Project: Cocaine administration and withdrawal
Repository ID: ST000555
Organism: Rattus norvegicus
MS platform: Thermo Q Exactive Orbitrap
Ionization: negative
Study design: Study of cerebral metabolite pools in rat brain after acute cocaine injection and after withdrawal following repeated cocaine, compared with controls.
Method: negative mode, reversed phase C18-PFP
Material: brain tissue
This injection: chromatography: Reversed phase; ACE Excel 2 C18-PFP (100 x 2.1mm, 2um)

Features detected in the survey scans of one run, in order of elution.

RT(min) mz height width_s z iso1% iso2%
1.86 615.2 6.7e3 3 1 56 -
1.87 270.0 1.4e4 2 - - -
1.87 454.2 1.1e4 5 - - -
1.87 304.1 6.5e3 2 - - -
1.88 352.1 1.3e4 2 - - -
1.88 257.0 6.9e3 1 - - -
1.89 411.1 3.9e4 2 1 21 -
1.89 541.9 1.3e4 3 - - -
1.89 898.6 8.0e3 4 - - -
1.89 381.3 7.6e3 2 - - -
1.89 452.2 7.2e3 3 - - -
1.89 544.0 6.4e3 3 - - -
1.89 287.2 6.1e3 4 - - -
1.90 356.1 1.0e4 2 - - -
1.90 822.6 8.6e3 4 - - -
1.90 241.1 6.7e3 4 - - -
1.91 453.3 3.8e4 2 - - -
1.91 296.1 9.7e3 2 - - -
1.92 526.3 1.3e4 3 1 29 -
1.92 331.1 1.3e4 2 - - -
1.92 551.3 1.2e4 2 1 38 -
1.92 332.2 7.4e3 2 - - -
1.92 239.1 7.2e3 2 - - -
1.92 969.2 6.8e3 3 - - -
1.92 218.1 3.1e4 1 1 24 -
1.92 215.1 2.2e4 3 - - -
1.92 344.4 1.1e4 3 - - -
1.92 596.3 9.9e3 3 1 58 -
1.92 230.0 7.7e3 3 - - -
1.92 387.3 7.7e3 2 - - -
1.92 315.2 7.3e3 4 - - -
1.92 263.2 6.2e3 3 - - -
1.92 701.9 5.8e3 3 - - -
1.93 540.4 2.4e4 2 - - -
1.93 385.3 2.3e4 2 - - -
1.93 345.1 2.2e4 2 - - -
1.93 521.3 1.9e4 2 1 33 -
1.93 617.3 1.7e4 1 1 50 -
1.93 231.1 1.7e4 2 - - -
1.93 240.1 1.2e4 2 - - -
1.93 716.4 1.1e4 2 1 50 -
1.93 386.3 1.1e4 2 - - -
1.93 542.4 1.0e4 2 1 27 -
1.93 154.1 1.0e4 2 - - -
1.93 940.2 1.0e4 3 - - -
1.93 619.4 9.3e3 2 1 36 -
1.93 413.2 9.3e3 3 1 41 -
1.93 360.1 8.3e3 2 - - -
1.93 367.2 7.6e3 3 - - -
1.93 523.3 7.1e3 3 - - -
1.93 560.2 6.8e3 2 - - -
1.93 753.5 6.0e3 4 - - -
1.93 754.6 5.7e3 2 - - -
1.94 245.1 2.7e4 2 - - -
1.94 314.1 1.0e4 4 - - -
1.94 917.1 9.8e3 3 1 60 -
1.94 210.2 9.7e3 2 - - -
1.94 557.2 8.9e3 6 - - -
1.94 254.1 7.1e3 3 - - -
1.94 235.2 7.1e3 2 - - -
1.94 234.2 7.1e3 1 - - -
1.94 298.2 6.8e3 2 - - -
1.94 476.3 6.5e3 3 - - -
1.94 746.2 6.2e3 3 - - -
1.94 558.3 5.9e3 4 - - -
1.94 301.2 5.8e3 3 - - -
1.94 383.2 5.6e3 3 - - -
1.95 524.3 1.1e4 3 - - -
1.95 192.1 1.0e4 4 1 22 -
1.95 375.2 9.5e3 1 - - -
1.95 646.8 6.9e3 2 - - -
1.95 376.2 6.1e3 3 - - -
1.95 369.1 3.9e4 3 1 31 26
1.95 293.1 3.3e4 2 - - -
1.95 322.1 1.9e4 1 1 15 -
1.95 308.2 1.3e4 3 1 30 -
1.95 563.2 1.2e4 4 1 44 -
1.95 259.1 1.1e4 2 - - -
1.95 336.9 1.1e4 3 - - -
1.95 438.2 1.1e4 3 - - -
1.95 326.2 9.8e3 2 - - -
1.95 703.1 8.7e3 2 1 70 -
1.95 556.1 8.4e3 4 - - -
1.95 167.1 7.1e3 4 - - -
1.95 359.2 7.0e3 5 - - -
1.95 901.6 7.0e3 2 - - -
1.95 486.5 6.9e3 3 1 37 -
1.95 417.2 6.3e3 3 - - -
1.95 907.6 6.1e3 3 - - -
1.95 316.2 5.8e3 4 - - -
1.96 328.9 5.4e4 2 - - -
1.96 147.0 2.3e4 2 1 17 -
1.96 351.2 1.3e4 2 - - -
1.96 862.0 1.2e4 3 - - -
1.96 536.1 1.0e4 3 1 57 -
1.96 868.3 1.0e4 2 1 59 -
1.96 873.2 9.1e3 3 - - -
1.96 328.2 8.9e3 2 - - -
1.96 335.2 7.4e3 2 - - -
1.96 532.3 7.3e3 4 - - -
1.96 771.1 7.1e3 6 - - -
1.96 449.2 6.6e3 3 1 24 -
1.96 909.2 6.4e3 4 1 60 -
1.96 372.2 6.4e3 3 - - -
1.96 272.2 6.2e3 4 - - -
1.96 871.3 5.8e3 4 - - -
1.97 722.3 1.2e4 2 1 46 -
1.97 861.6 1.2e4 3 - - -
1.97 675.3 1.1e4 2 - - -
1.97 349.1 9.7e3 2 - - -
1.97 872.4 8.2e3 2 1 30 -
1.97 201.0 6.4e3 3 - - -
1.97 990.0 6.3e3 4 - - -
1.97 712.1 6.2e3 3 - - -
1.97 205.1 6.1e3 3 - - -
1.98 358.1 3.1e4 2 - - -
1.98 606.3 9.7e3 2 - - -
1.98 279.2 8.1e3 3 1 30 -
1.98 389.1 6.8e3 2 - - -
1.98 388.2 6.5e3 3 - - -
1.98 459.2 6.5e3 3 - - -
1.98 222.0 1.8e4 2 1 27 15
1.98 295.1 6.7e3 2 - - -
1.99 266.1 3.8e4 2 - - -
1.99 134.0 3.2e4 1 - - -
1.99 431.1 1.1e4 2 1 39 -
1.99 361.1 9.9e3 2 - - -
1.99 541.3 7.3e3 2 1 56 -
1.99 430.2 6.7e3 2 - - -
1.99 534.1 6.0e3 2 - - -
1.99 545.1 6.0e3 2 - - -
1.99 561.4 5.6e3 3 - - -
2.00 304.1 5.0e4 2 1 14 20
2.00 278.2 6.5e3 2 - - -
2.01 283.1 1.0e4 3 - - -
2.01 681.3 7.6e3 6 1 50 -
2.01 300.2 6.8e3 2 - - -
2.01 488.2 5.7e3 3 - - -
2.01 477.3 6.5e3 3 - - -
2.01 728.2 6.0e3 5 - - -
2.01 705.5 5.9e3 2 - - -
2.02 194.1 2.3e4 2 1 16 -
2.02 695.3 1.5e4 3 - - -
2.02 267.2 1.1e4 4 - - -
2.03 251.1 1.9e4 2 - - -
2.03 592.2 1.0e4 3 - - -
2.04 590.3 1.0e4 3 1 54 -
2.04 199.1 7.4e3 3 - - -
2.05 313.1 2.8e4 2 - - -
2.05 178.1 1.5e4 2 - - -
2.05 416.1 5.1e4 2 1 26 -
2.05 810.3 1.9e4 2 1 47 -
2.05 311.1 1.8e4 1 - - -
2.05 312.2 1.0e4 6 - - -
2.05 832.2 6.2e3 2 - - -
2.05 834.2 5.7e3 4 - - -
2.06 411.2 1.8e4 3 1 25 -
2.06 406.3 1.1e4 2 1 34 -
2.06 425.2 9.5e3 2 - - -
2.06 175.1 8.6e3 2 - - -
2.06 174.1 7.4e3 2 - - -
2.07 173.0 2.8e4 2 - - -
2.07 728.6 1.5e4 2 - - -
2.07 179.1 1.3e4 2 - - -
2.07 438.0 1.3e4 3 - - -
2.07 494.1 9.8e3 4 - - -
2.07 430.2 8.9e3 2 - - -
2.07 135.0 7.3e3 4 - - -
2.07 692.1 6.0e3 2 - - -
2.07 116.0 5.9e3 2 - - -
2.08 777.0 3.9e4 2 1 44 26
2.08 754.1 3.1e4 2 1 44 18
2.08 540.2 2.1e4 2 1 33 21
2.08 616.2 7.1e3 3 - - -
2.08 429.2 6.2e3 2 - - -
2.08 556.2 6.2e3 2 - - -
2.08 930.2 5.7e3 5 1 80 -
2.08 182.0 2.8e4 2 - - -
2.08 257.4 1.1e4 3 - - -
2.08 138.0 7.8e3 2 - - -
2.09 549.2 2.6e4 2 1 34 -
2.09 680.3 2.3e4 2 1 37 -
2.09 571.2 9.0e3 2 - - -
2.09 455.2 7.3e3 3 - - -
2.09 217.2 7.0e3 2 - - -
2.09 315.2 7.0e3 2 - - -
2.09 502.0 6.0e3 2 - - -
2.09 572.2 5.7e3 2 1 31 -
2.10 395.2 1.4e4 2 - - -
2.10 129.1 1.4e4 2 - - -
2.10 434.2 1.3e4 2 - - -
2.10 766.2 6.1e3 4 - - -
2.11 267.2 1.2e4 3 - - -
2.11 201.1 6.9e3 3 - - -
2.12 363.1 3.5e4 2 1 31 -
2.12 221.1 1.1e4 2 - - -
2.12 864.0 4.6e4 2 1 51 -
2.12 236.2 2.1e4 2 - - -
2.12 537.1 1.6e4 2 - - -
2.12 164.1 1.4e4 2 - - -
2.12 726.2 1.1e4 5 - - -
2.12 399.1 1.1e4 2 1 40 -
2.13 260.1 2.4e4 2 1 22 -
2.13 675.2 1.9e4 3 1 42 -
2.13 677.2 1.2e4 3 1 47 -
2.13 212.1 7.6e3 1 - - -
2.13 539.2 7.4e3 2 - - -
2.13 424.1 6.2e3 3 - - -
2.14 576.2 3.3e4 2 1 29 12
2.14 348.1 1.0e4 3 - - -
2.14 652.3 8.8e3 4 - - -
2.15 518.3 3.7e4 3 1 20 -
2.15 288.2 1.8e4 3 - - -
2.15 682.2 1.4e4 5 - - -
2.15 546.0 9.4e3 2 - - -
2.15 617.1 8.5e3 4 1 43 -
2.15 707.1 7.7e3 6 - - -
2.15 735.1 2.4e4 2 - - -
2.15 378.1 1.5e4 2 - - -
2.15 737.3 1.3e4 3 - - -
2.15 241.2 1.1e4 2 - - -
2.15 876.0 1.0e4 2 - - -
2.15 558.0 9.3e3 2 - - -
2.15 833.1 6.3e3 2 - - -
2.16 944.0 3.6e4 2 1 41 25
2.16 645.0 3.5e4 3 1 41 -
2.16 772.8 3.4e4 2 - - -
2.16 796.1 3.3e4 1 1 58 -
2.16 598.1 2.0e4 2 - - -
2.16 943.4 1.2e4 2 - - -
2.16 559.1 8.4e3 2 - - -
2.16 810.8 7.1e3 2 - - -
2.16 775.0 6.9e3 2 - - -
2.16 589.2 6.9e3 3 - - -
2.16 966.2 6.3e3 1 - - -
2.16 666.2 6.2e3 3 - - -
2.16 615.1 5.7e3 4 - - -
2.17 194.1 4.5e4 2 - - -
2.17 751.8 4.3e4 2 1 35 20
2.17 392.1 1.9e4 2 1 16 -
2.17 603.6 1.9e4 2 - - -
2.17 727.2 1.8e4 3 1 56 -
2.17 454.1 1.6e4 2 - - -
2.17 587.0 1.4e4 3 - - -
2.17 687.3 1.2e4 2 1 68 -
2.17 658.1 9.7e3 5 - - -
2.17 812.0 9.3e3 2 - - -
2.17 671.2 9.1e3 2 - - -
2.17 394.1 9.1e3 2 - - -
2.17 804.2 7.5e3 4 1 74 -
2.17 799.1 7.0e3 2 - - -
2.17 952.9 6.9e3 2 - - -
2.17 743.8 6.7e3 2 1 60 -
2.17 627.2 6.2e3 5 - - -
2.17 335.2 1.9e4 2 - - -
2.17 879.4 1.6e4 2 1 79 -
2.17 336.2 1.1e4 2 - - -
2.17 455.2 9.8e3 3 - - -
2.17 278.2 9.3e3 2 - - -
2.17 597.3 8.8e3 2 - - -
2.17 858.4 8.8e3 2 - - -
2.17 537.3 7.9e3 3 - - -
2.17 254.1 7.9e3 2 - - -
2.17 658.9 7.1e3 2 - - -
2.17 670.2 6.8e3 2 - - -
2.17 325.3 6.5e3 5 - - -
2.17 600.1 6.1e3 3 - - -
2.17 808.4 6.1e3 5 - - -
2.17 379.2 5.8e3 2 - - -
2.17 315.2 5.7e3 4 - - -
2.18 573.1 4.1e4 2 - - -
2.18 731.2 3.0e4 2 1 45 -
2.18 625.9 2.4e4 2 - - -
2.18 275.1 2.2e4 2 - - -
2.18 349.2 2.2e4 3 - - -
2.18 253.0 1.9e4 2 - - -
2.18 588.2 1.3e4 3 - - -
2.18 664.2 1.1e4 3 1 54 -
2.18 231.2 1.1e4 2 - - -
2.18 314.2 1.1e4 2 - - -
2.18 438.2 1.0e4 2 - - -
2.18 686.2 9.3e3 3 - - -
2.18 878.4 8.1e3 3 - - -
2.18 520.2 7.4e3 3 - - -
2.18 472.2 6.9e3 2 - - -
2.18 895.6 6.8e3 2 - - -
2.18 463.3 6.7e3 3 - - -
2.18 938.4 6.6e3 3 - - -
2.18 661.2 6.0e3 3 - - -
2.18 521.4 5.7e3 4 - - -
2.19 643.3 5.1e4 2 - - -
2.19 549.1 3.8e4 2 1 41 -
2.19 644.3 3.8e4 2 1 43 -
2.19 642.3 2.7e4 1 - - -
2.19 435.2 1.8e4 2 1 29 -
2.19 869.2 1.7e4 1 - - -
2.19 548.3 1.5e4 1 - - -
2.19 568.2 1.3e4 3 - - -
2.19 316.1 1.3e4 3 - - -
2.19 621.2 9.6e3 3 1 44 -
2.19 874.4 9.0e3 4 - - -
2.19 306.2 7.3e3 3 - - -
2.19 928.7 7.2e3 4 - - -
2.19 790.8 6.6e3 2 - - -
2.19 486.4 6.6e3 5 - - -
2.19 536.2 6.3e3 6 - - -
2.19 850.2 6.0e3 6 - - -
2.19 639.3 4.1e4 2 1 59 -
2.19 434.3 3.1e4 2 - - -
2.19 864.2 1.7e4 3 1 44 -
2.19 560.3 1.5e4 3 - - -
2.19 283.2 9.4e3 2 - - -
2.19 324.3 8.9e3 2 - - -
2.19 866.5 8.1e3 4 - - -
2.19 433.4 8.1e3 3 - - -
2.19 384.1 7.6e3 2 - - -
2.19 653.2 7.5e3 5 - - -
2.19 235.2 6.6e3 3 - - -
2.19 192.2 6.5e3 2 - - -
2.19 421.3 6.2e3 4 - - -
2.19 855.8 6.1e3 3 - - -
2.19 616.2 6.1e3 1 - - -
2.19 450.3 5.9e3 2 - - -
2.20 551.3 4.6e4 2 1 41 17
2.20 630.9 2.3e4 2 - - -
2.20 340.1 1.9e4 2 - - -
2.20 844.2 1.7e4 2 1 74 -
2.20 610.8 1.7e4 2 1 33 24
2.20 116.1 1.5e4 2 - - -
2.20 339.2 1.2e4 3 - - -
2.20 342.2 7.4e3 3 - - -
2.20 706.1 7.0e3 2 - - -
2.20 372.2 6.3e3 5 - - -
2.20 346.3 6.1e3 2 - - -
2.20 350.2 5.8e3 4 - - -
2.20 661.4 5.7e3 5 - - -
2.20 667.2 5.6e3 5 - - -
2.21 839.1 5.3e4 2 1 61 20
2.21 178.2 3.1e4 3 1 18 -
2.21 859.2 2.5e4 4 1 69 -
2.21 301.1 2.1e4 2 1 31 22
2.21 281.2 1.5e4 2 - - -
2.21 655.2 1.4e4 3 1 37 -
2.21 172.1 1.2e4 2 - - -
2.21 374.2 1.1e4 2 - - -
2.21 724.0 9.1e3 2 1 70 -
2.21 538.2 8.3e3 6 - - -
2.21 875.1 8.3e3 2 1 77 -
2.21 529.2 7.6e3 3 - - -
2.21 733.1 7.5e3 3 - - -
2.21 162.1 7.5e3 2 - - -
2.21 174.1 7.2e3 2 - - -
2.21 817.3 6.9e3 5 - - -
2.21 973.2 6.8e3 4 1 74 -
2.21 609.6 6.5e3 2 - - -
2.21 370.2 6.5e3 2 - - -
2.21 868.0 6.4e3 3 - - -
2.21 854.5 6.3e3 6 - - -
2.21 386.3 5.8e3 1 - - -
2.21 246.2 5.7e3 2 - - -
2.21 260.1 4.3e4 2 1 14 -
2.21 258.1 3.1e4 3 1 15 -
2.21 458.0 3.0e4 2 1 16 -
2.21 445.1 2.4e4 2 1 29 -
2.21 420.2 2.3e4 2 - - -
2.21 330.2 2.3e4 2 1 24 -
2.21 926.4 1.7e4 2 1 39 -
2.21 444.4 1.1e4 2 - - -
2.21 520.5 8.8e3 3 - - -
2.21 917.2 8.5e3 3 1 69 -
2.21 582.3 8.3e3 6 - - -
2.21 292.3 7.8e3 2 - - -
2.21 948.1 7.1e3 3 - - -
2.21 483.1 6.2e3 3 - - -
2.21 873.4 5.7e3 4 - - -
2.22 258.2 2.2e4 3 1 22 -
2.22 990.1 1.2e4 2 - - -
2.22 527.2 9.9e3 2 1 48 -
2.22 265.2 7.4e3 3 - - -
2.22 276.1 6.4e3 4 - - -
2.22 980.4 6.0e3 2 - - -
2.24 297.1 2.1e4 2 - - -
2.24 654.1 1.7e4 2 - - -
2.24 218.1 8.3e3 2 - - -
2.24 251.2 7.5e3 3 - - -
2.25 416.1 4.3e4 2 1 38 -
2.25 712.7 1.5e4 2 1 43 28
2.25 650.9 1.4e4 2 - - -
2.25 461.2 1.2e4 3 - - -
2.25 772.9 6.7e3 1 - - -
2.25 583.3 6.5e3 3 - - -
2.25 574.3 5.9e3 2 - - -
2.27 367.1 1.5e4 3 - - -
2.27 373.2 1.2e4 2 - - -
2.27 717.0 7.4e3 2 - - -
2.27 380.3 6.0e3 2 - - -
2.28 608.1 2.0e4 3 1 29 -
2.28 455.1 1.7e4 2 1 23 -
2.28 607.4 7.1e3 5 - - -
2.28 701.6 3.7e4 3 - - -
